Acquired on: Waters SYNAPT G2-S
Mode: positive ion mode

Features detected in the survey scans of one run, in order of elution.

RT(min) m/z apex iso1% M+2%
9.11 814.568 7.3e2 - -
9.11 818.604 6.4e2 59 -
9.11 240.233 6.1e2 - -
9.11 236.168 5.8e2 - -
9.11 516.425 5.4e2 - -
9.11 796.738 5.2e2 - -
9.11 832.688 3.6e2 - -
9.11 768.702 2.9e2 - -
9.11 689.533 2.8e2 - -
9.13 598.628 3.1e3 55 15
9.13 599.629 1.4e3 32 -
9.13 544.456 7.4e2 - -
9.13 395.206 7.3e2 - -
9.13 909.706 5.8e2 50 -
9.13 399.250 5.5e2 - -
9.13 839.666 5.2e2 - -
9.13 838.659 5.0e2 - -
9.13 908.692 4.5e2 - -
9.13 484.253 3.7e2 - -
9.13 350.252 3.6e2 - -
9.13 149.024 3.6e2 - -
9.13 810.755 3.4e2 - -
9.13 808.734 3.2e2 - -
9.13 551.431 3.1e2 - -
9.13 663.454 2.9e2 - -
9.13 882.678 2.7e2 - -
9.13 463.304 2.6e2 - -
9.14 451.301 6.8e2 - -
9.14 376.318 5.9e2 - -
9.14 466.374 5.1e2 - -
9.14 473.263 3.4e2 - -
9.14 313.184 3.0e2 - -
9.17 357.207 1.1e3 - -
9.17 489.288 6.4e2 - -
9.17 499.370 6.3e2 - -
9.17 422.349 5.3e2 - -
9.17 522.386 3.7e2 - -
9.17 467.272 3.5e2 - -
9.17 457.293 3.3e2 - -
9.17 417.242 3.2e2 - -
9.17 675.515 2.9e2 - -
9.17 103.076 2.8e2 - -
9.17 561.361 2.8e2 - -
9.17 411.397 2.5e2 - -
9.17 479.276 2.5e2 - -
9.19 325.271 1.9e3 - -
9.19 864.676 1.4e3 - -
9.19 821.653 7.4e2 45 -
9.19 313.273 4.9e2 - -
9.19 591.218 4.4e2 - -
9.19 827.708 3.8e2 - -
9.19 451.328 3.7e2 - -
9.19 575.239 3.2e2 - -
9.19 538.356 3.1e2 - -
9.19 457.231 3.1e2 - -
9.19 150.112 2.6e2 - -
9.21 832.597 7.6e2 - -
9.21 565.382 6.3e2 - -
9.21 575.101 3.6e2 - -
9.21 371.101 3.5e2 - -
9.21 747.551 3.2e2 - -
9.21 843.687 2.8e2 - -
9.21 661.501 2.8e2 - -
9.21 839.284 2.7e2 - -
9.22 788.572 1.3e3 45 -
9.22 794.632 6.0e2 - -
9.22 760.564 5.1e2 - -
9.22 355.151 4.6e2 - -
9.22 495.354 4.1e2 - -
9.22 481.314 4.0e2 - -
9.22 876.628 3.5e2 - -
9.22 677.473 2.6e2 - -
9.24 716.551 3.5e3 63 13
9.24 760.579 2.2e3 54 -
9.24 700.518 2.0e3 40 17
9.24 744.546 1.8e3 40 -
9.24 381.276 1.3e3 - -
9.24 902.644 9.4e2 52 -
9.24 846.649 9.2e2 63 -
9.24 865.679 8.1e2 33 -
9.24 371.126 6.5e2 - -
9.24 441.322 5.8e2 - -
9.24 829.666 4.1e2 - -
9.24 256.263 3.3e2 - -
9.24 457.280 2.9e2 - -
9.24 387.099 2.9e2 - -
9.24 393.240 2.7e2 - -
9.24 414.269 2.6e2 - -
9.26 672.524 6.0e3 31 -
9.26 858.612 2.5e3 36 15
9.26 656.493 2.3e3 34 -
9.26 283.264 1.1e3 - -
9.26 529.371 8.3e2 - -
9.26 568.448 7.1e2 44 -
9.26 677.423 7.0e2 - -
9.26 619.285 4.7e2 - -
9.26 457.269 3.2e2 - -
9.26 526.436 3.1e2 - -
9.26 473.268 3.1e2 - -
9.26 903.733 3.0e2 - -
9.26 439.195 3.0e2 - -
9.26 870.647 2.9e2 - -
9.26 618.421 2.9e2 - -
9.26 903.633 2.6e2 - -
9.26 721.451 2.5e2 - -
9.27 628.498 6.4e3 - -
9.27 814.587 3.7e3 51 -
9.27 612.467 1.7e3 42 -
9.27 902.637 1.2e3 42 -
9.27 551.415 8.7e2 23 -
9.27 573.396 7.0e2 - -
9.27 633.396 6.6e2 48 -
9.27 568.436 5.8e2 54 -
9.27 946.668 3.7e2 78 -
9.27 617.424 3.6e2 - -
9.27 577.339 3.5e2 - -
9.27 841.578 3.5e2 - -
9.27 424.281 3.4e2 - -
9.27 337.105 3.2e2 - -
9.27 640.495 3.2e2 - -
9.27 677.504 2.8e2 - -
9.27 600.412 2.7e2 - -
9.27 483.219 2.6e2 - -
9.29 584.473 6.2e3 31 -
9.29 770.562 5.9e3 38 12
9.29 540.446 5.9e3 - -
9.29 771.560 1.7e3 42 -
9.29 820.650 1.5e3 - -
9.29 250.177 1.3e3 - -
9.29 522.381 7.0e2 - -
9.29 266.173 5.8e2 - -
9.29 589.372 5.8e2 - -
9.29 859.608 5.7e2 66 -
9.29 622.459 4.9e2 - -
9.29 335.127 3.4e2 - -
9.29 455.335 3.4e2 - -
9.29 524.420 3.2e2 - -
9.29 753.534 3.0e2 - -
9.29 605.392 2.7e2 - -
9.29 442.300 2.5e2 - -
9.31 726.535 7.4e3 42 10
9.31 309.279 2.4e3 20 -
9.31 479.394 2.1e3 - -
9.31 511.360 1.2e3 37 -
9.31 791.492 6.9e2 - -
9.31 747.458 6.4e2 - -
9.31 687.467 5.8e2 - -
9.31 776.535 5.2e2 - -
9.31 709.510 5.2e2 - -
9.31 710.510 4.6e2 - -
9.31 731.490 4.4e2 - -
9.31 494.348 2.6e2 - -
9.31 578.337 2.5e2 - -
9.33 638.483 6.7e3 34 -
9.33 435.367 4.4e3 - -
9.33 555.386 3.2e3 - -
9.33 347.315 3.2e3 - -
9.33 599.412 3.2e3 - -
9.33 452.394 3.1e3 - -
9.33 594.456 2.7e3 40 -
9.33 369.298 2.6e3 - -
9.33 615.386 2.4e3 39 -
9.33 577.430 2.2e3 29 -
9.33 151.096 2.0e3 - -
9.33 325.271 2.0e3 - -
9.33 703.438 1.7e3 30 18
9.33 571.360 1.6e3 48 -
9.33 385.272 1.3e3 - -
9.33 425.409 1.3e3 - -
9.33 665.482 1.2e3 30 -
9.33 533.403 1.2e3 49 -
9.33 747.465 9.0e2 - -
9.33 687.462 8.8e2 - -
9.33 195.123 7.0e2 - -
9.33 473.316 6.7e2 - -
9.33 550.428 6.3e2 - -
9.33 660.412 5.7e2 - -
9.33 408.370 4.4e2 - -
9.33 531.270 3.4e2 - -
9.33 754.536 3.1e2 - -
9.33 107.071 2.8e2 - -
9.34 368.425 5.7e3 25 -
9.34 621.455 2.2e3 - -
9.34 659.411 2.1e3 39 -
9.34 643.439 1.7e3 - -
9.34 473.305 8.9e2 - -
9.34 457.329 7.5e2 - -
9.34 297.240 6.9e2 - -
9.34 415.151 5.2e2 - -
9.34 399.178 4.4e2 - -
9.34 310.280 3.3e2 - -
9.36 215.127 3.5e2 - -
9.36 751.613 2.7e2 - -
9.38 337.273 1.1e3 - -
9.38 217.104 4.0e2 - -
9.38 490.288 2.8e2 - -
9.38 199.181 2.7e2 - -
9.39 738.569 3.8e2 - -
9.39 469.354 3.5e2 - -
9.39 635.263 2.7e2 - -
